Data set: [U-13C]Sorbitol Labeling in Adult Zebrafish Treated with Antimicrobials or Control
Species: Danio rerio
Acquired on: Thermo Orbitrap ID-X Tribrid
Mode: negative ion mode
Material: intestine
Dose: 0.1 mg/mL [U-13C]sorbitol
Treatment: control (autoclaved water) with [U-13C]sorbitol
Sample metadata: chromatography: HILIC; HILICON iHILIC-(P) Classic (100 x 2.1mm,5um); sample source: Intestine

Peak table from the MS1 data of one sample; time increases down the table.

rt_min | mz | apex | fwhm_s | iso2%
16.52 | 121.031 | 6.9e3 | 20 | -
16.52 | 270.103 | 3.8e3 | 7 | -
16.57 | 254.981 | 3.7e3 | 10 | -
16.62 | 174.991 | 4.5e3 | 10 | -
16.63 | 120.038 | 1.9e4 | 16 | -
16.63 | 201.027 | 4.8e3 | 7 | -
16.63 | 76.970 | 3.8e3 | 5 | -
16.64 | 156.950 | 3.9e3 | 34 | -
16.65 | 78.959 | 2.9e4 | 7 | -
16.69 | 174.960 | 3.5e4 | 12 | -
16.72 | 147.030 | 3.7e3 | 17 | -
16.74 | 78.959 | 2.7e4 | 2 | -
16.74 | 87.009 | 3.7e3 | 4 | -
16.75 | 121.031 | 6.4e3 | 5 | -
16.76 | 128.036 | 3.4e3 | 4 | -
16.79 | 78.959 | 3.1e4 | 7 | -
16.79 | 174.951 | 5.7e3 | 2 | -
16.81 | 112.051 | 1.1e4 | 111 | -
16.81 | 117.020 | 3.4e3 | 4 | -
16.82 | 121.031 | 5.7e3 | 4 | -
16.83 | 99.007 | 5.7e3 | 3 | -
16.86 | 125.900 | 4.1e4 | 7 | -
16.86 | 147.946 | 1.3e4 | 167 | -
16.89 | 78.959 | 3.0e4 | 4 | -
16.91 | 174.952 | 1.6e4 | 10 | -
16.92 | 78.959 | 3.0e4 | 6 | -
16.92 | 83.025 | 2.2e4 | 55 | -
16.94 | 174.960 | 3.0e4 | 32 | -
16.95 | 119.037 | 1.1e4 | 55 | -
16.95 | 121.031 | 6.8e3 | 14 | -
16.96 | 174.949 | 3.8e3 | 8 | -
16.96 | 243.011 | 3.6e3 | 4 | -
16.98 | 120.038 | 1.8e4 | 6 | -
16.99 | 125.900 | 3.5e4 | 4 | -
16.99 | 141.014 | 3.5e3 | 13 | -
17.00 | 120.039 | 1.2e4 | 3 | -
17.01 | 174.991 | 4.4e3 | 26 | -
17.02 | 112.052 | 6.0e3 | 7 | -
17.02 | 174.949 | 3.7e3 | 2 | -
17.02 | 256.948 | 3.3e3 | 8 | -
17.03 | 78.959 | 3.3e4 | 8 | -
17.04 | 121.031 | 6.5e3 | 9 | -
17.06 | 73.029 | 2.8e4 | 38 | -
17.07 | 155.002 | 9.3e4 | 22 | -
17.10 | 125.900 | 3.7e4 | 7 | -
17.11 | 78.959 | 2.5e4 | 5 | -
17.12 | 115.041 | 3.5e3 | 5 | -
17.13 | 121.031 | 7.6e3 | 14 | -
17.14 | 125.900 | 3.6e4 | 5 | -
17.15 | 180.031 | 3.7e3 | 8 | -
17.16 | 413.013 | 1.8e4 | 11 | -
17.16 | 111.020 | 4.8e3 | 37 | -
17.16 | 147.030 | 3.7e3 | 16 | -
17.17 | 174.961 | 2.7e4 | 38 | -
17.17 | 132.868 | 4.2e3 | 95 | -
17.19 | 99.007 | 6.9e3 | 2 | -
17.19 | 111.020 | 3.7e3 | 11 | -
17.20 | 156.949 | 3.4e3 | 36 | -
17.21 | 78.959 | 3.0e4 | 3 | -
17.23 | 120.038 | 1.8e4 | 7 | -
17.23 | 118.993 | 1.2e4 | 10 | -
17.26 | 174.951 | 5.4e3 | 5 | -
17.32 | 125.900 | 3.0e4 | 4 | -
17.32 | 120.038 | 2.1e4 | 8 | -
17.34 | 125.900 | 4.0e4 | 14 | -
17.37 | 201.026 | 4.4e3 | 6 | -
17.37 | 115.041 | 3.6e3 | 7 | -
17.39 | 99.007 | 4.2e3 | 4 | -
17.43 | 114.936 | 5.1e4 | 77 | -
17.43 | 118.993 | 1.3e4 | 14 | -
17.43 | 106.041 | 4.5e3 | 4 | -
17.43 | 174.966 | 4.0e3 | 15 | -
17.45 | 155.002 | 9.1e4 | 55 | -
17.45 | 121.031 | 7.3e3 | 7 | -
17.46 | 125.900 | 3.8e4 | 5 | -
17.48 | 68.996 | 3.6e4 | 4 | -
17.48 | 416.866 | 3.8e3 | 108 | -
17.49 | 120.038 | 1.8e4 | 6 | -
17.51 | 121.031 | 7.6e3 | 4 | -
17.52 | 272.926 | 3.6e3 | 7 | -
17.55 | 123.902 | 9.0e4 | 5 | -
17.55 | 87.003 | 3.7e3 | 10 | -
17.56 | 121.031 | 7.4e3 | 7 | -
17.57 | 125.900 | 3.8e4 | 4 | -
17.58 | 196.976 | 5.5e3 | 12 | -
17.60 | 78.959 | 3.0e4 | 6 | -
17.64 | 174.961 | 2.8e4 | 45 | -
17.65 | 201.027 | 5.0e3 | 8 | -
17.66 | 78.959 | 2.9e4 | 18 | -
17.67 | 125.900 | 4.1e4 | 14 | -
17.67 | 75.009 | 1.2e4 | 82 | -
17.67 | 121.031 | 6.7e3 | 7 | -
17.69 | 174.951 | 1.3e4 | 4 | -
17.70 | 141.013 | 3.3e3 | 9 | -
17.71 | 114.936 | 4.6e4 | 5 | -
17.73 | 120.038 | 2.0e4 | 19 | -
17.74 | 127.015 | 4.4e3 | 4 | -
17.75 | 174.951 | 1.3e4 | 3 | -
17.76 | 174.951 | 1.2e4 | 7 | -
17.77 | 99.007 | 5.0e3 | 2 | -
